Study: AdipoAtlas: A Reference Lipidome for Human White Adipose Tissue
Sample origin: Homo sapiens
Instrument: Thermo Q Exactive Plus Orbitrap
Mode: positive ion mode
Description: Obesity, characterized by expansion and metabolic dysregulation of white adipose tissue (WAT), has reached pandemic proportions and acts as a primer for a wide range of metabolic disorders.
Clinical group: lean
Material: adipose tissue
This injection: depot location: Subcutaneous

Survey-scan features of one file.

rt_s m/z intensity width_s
1447 855.731 1.4e6 10
1447 575.503 5.8e5 8
1447 159.011 3.2e6 12
1447 214.084 2.1e6 11
1448 828.713 1.8e6 10
1448 907.763 1.2e6 14
1448 549.488 8.1e5 7
1449 100.088 2.9e6 3
1449 118.065 1.6e6 4
1449 100.087 1.2e6 7
1449 921.730 1.1e6 20
1449 929.836 7.6e5 9
1449 874.829 6.1e5 5
1449 141.000 5.2e6 4
1450 827.709 3.4e6 10
1450 102.092 3.1e6 7
1450 100.199 1.8e6 7
1450 928.832 1.1e6 9
1450 523.472 6.8e5 9
1450 922.734 6.2e5 20
1450 852.781 5.7e5 7
1450 100.311 5.3e5 9
1451 215.096 6.0e5 3
1452 141.000 6.2e6 7
1452 118.065 1.6e6 4
1453 895.714 2.5e6 17
1453 101.080 7.2e5 109
1453 947.727 6.5e5 10
1453 926.816 3.0e6 19
1454 214.095 2.3e6 15
1454 118.065 1.6e6 4
1455 102.092 2.3e6 2
1455 119.086 7.0e5 171
1455 177.055 2.9e6 5
1455 214.085 2.1e6 12
1455 160.023 9.2e5 7
1456 149.023 2.5e6 2
1458 146.980 1.5e6 6
1460 160.023 9.6e5 6
1460 102.128 7.5e5 46
1461 159.011 3.4e6 19
1463 223.096 1.7e6 21
1463 118.065 1.7e6 23
1464 102.092 2.9e6 21
1464 888.801 2.7e6 15
1464 952.832 9.2e5 11
1465 957.788 6.1e5 11
1465 862.785 5.3e6 10
1465 121.123 1.8e6 11
1465 894.760 7.8e5 13
1466 212.074 2.7e6 68
1466 177.055 3.2e6 14
1467 867.741 3.0e6 10
1467 836.770 2.7e6 10
1467 841.725 1.6e6 10
1467 893.756 1.5e6 12
1467 883.715 8.6e5 10
1467 369.351 5.2e5 11
1468 114.092 1.7e6 22
1468 931.772 1.6e6 12
1468 158.964 1.0e6 23
1469 236.071 2.7e6 19
1469 159.030 1.5e6 6
1469 160.023 1.0e6 10
1469 226.951 4.4e6 17
1469 362.926 9.6e5 23
1469 103.956 6.0e5 26
1470 149.023 3.1e6 20
1470 216.923 9.9e5 19
1470 214.085 2.1e6 14
1470 430.914 8.6e5 24
1472 252.045 5.2e5 14
1473 146.980 1.8e6 18
1474 214.085 2.2e6 15
1475 923.746 2.8e6 7
1476 121.123 2.3e6 3
1476 100.422 9.8e5 9
1477 924.749 1.5e6 8
1477 931.851 1.1e6 10
1477 177.055 2.9e6 9
1478 146.980 1.5e6 6
1479 121.123 1.9e6 12
1479 930.848 1.7e6 11
1479 149.023 2.5e6 5
1479 102.128 6.5e5 16
1480 214.095 1.5e6 10
1480 160.023 1.0e6 5
1481 118.065 1.7e6 7
1482 100.423 2.4e6 9
1482 603.534 1.1e6 7
1482 100.535 6.6e5 9
1482 928.832 3.8e6 11
1482 100.312 3.7e6 9
1482 897.730 2.6e6 17
1482 100.311 1.6e6 5
1483 949.743 8.7e5 12
1483 114.092 1.4e6 5
1483 125.986 7.4e5 39
1484 577.519 1.4e6 11
1484 876.845 8.1e5 5
1484 215.089 2.0e6 5
1485 177.055 2.7e6 4
1485 214.095 1.8e6 21
1486 144.982 3.0e6 8
1487 214.084 2.1e6 11
1487 215.095 5.4e5 5
1488 160.023 9.6e5 9
1491 824.770 5.4e6 8
1491 121.123 2.0e6 6
1491 827.780 1.6e6 8
1491 871.714 1.3e6 8
1491 551.503 7.1e5 14
1492 146.980 1.6e6 10
1493 829.725 1.1e6 10
1495 141.000 6.1e6 5
1496 214.084 2.2e6 10
1497 121.123 1.9e6 6
1497 865.804 6.1e5 23
1498 141.000 5.9e6 6
1498 118.065 1.9e6 23
1499 103.956 6.6e5 23
1499 916.832 5.7e5 15
1499 226.951 4.6e6 13
1501 102.092 3.5e6 5
1502 911.746 5.6e5 12
1502 890.816 1.8e6 14
1503 114.092 1.8e6 28
1503 215.089 1.7e6 3
1505 160.023 8.6e5 4
1505 177.055 3.5e6 37
1505 895.772 1.5e6 11
1506 864.801 9.9e5 23
1507 160.023 9.4e5 4
1508 158.964 1.2e6 22
1508 164.013 8.3e5 76
1508 252.045 7.4e5 23
1508 149.023 3.3e6 62
1508 591.496 6.9e5 21
1509 869.756 7.4e5 17
1509 145.017 7.6e5 141
1510 215.089 2.1e6 46
1510 159.030 1.4e6 10
1510 103.956 7.1e5 36
1511 226.951 4.7e6 22
1512 121.123 1.9e6 13
1512 210.058 1.0e6 945
1514 159.030 1.4e6 6
1516 214.095 1.8e6 4
1516 102.128 7.3e5 36
1516 125.986 8.1e5 18
1517 935.803 2.6e6 11
1517 951.777 9.3e5 11
1517 937.810 6.2e5 11
1518 214.085 2.2e6 18
1518 214.095 1.7e6 9
1519 930.848 3.6e6 13
1519 159.011 3.2e6 47
1519 936.807 1.7e6 12
1519 146.980 1.9e6 17
1520 118.065 1.8e6 26
1521 212.074 2.6e6 32
1521 170.066 7.4e5 185
1522 146.980 1.9e6 3
1524 146.980 2.0e6 4
1525 159.011 3.4e6 6
1525 910.791 4.7e6 15
1525 906.839 3.4e6 12
1525 925.761 2.3e6 15
1526 141.000 6.0e6 2
1526 177.055 3.6e6 6
1527 160.023 9.6e5 3
1527 907.842 6.9e5 13
1527 121.123 2.0e6 3
1527 100.536 7.9e5 12
1527 927.768 5.4e5 14
1528 200.074 6.9e5 350
1530 214.085 1.9e6 6
1530 214.095 1.6e6 9
1530 121.123 1.6e6 2
1531 145.017 6.9e5 5
1532 883.772 4.9e6 13
1533 899.746 1.5e6 13
1533 279.159 1.1e6 558
1533 214.095 1.8e6 26
1534 214.084 2.3e6 9
1534 885.779 1.0e6 13
1535 223.096 1.8e6 82
1535 141.000 6.1e6 9
1536 102.128 7.3e5 31
1536 852.801 1.2e6 12
1537 159.030 1.3e6 8
1538 158.964 1.1e6 31
1539 146.980 2.0e6 15
1539 857.756 9.1e5 11
1541 121.123 1.6e6 3
1541 114.092 1.7e6 21
1543 142.004 5.5e5 170
1544 121.123 1.7e6 3
1545 226.951 5.0e6 43
1545 158.964 1.1e6 13
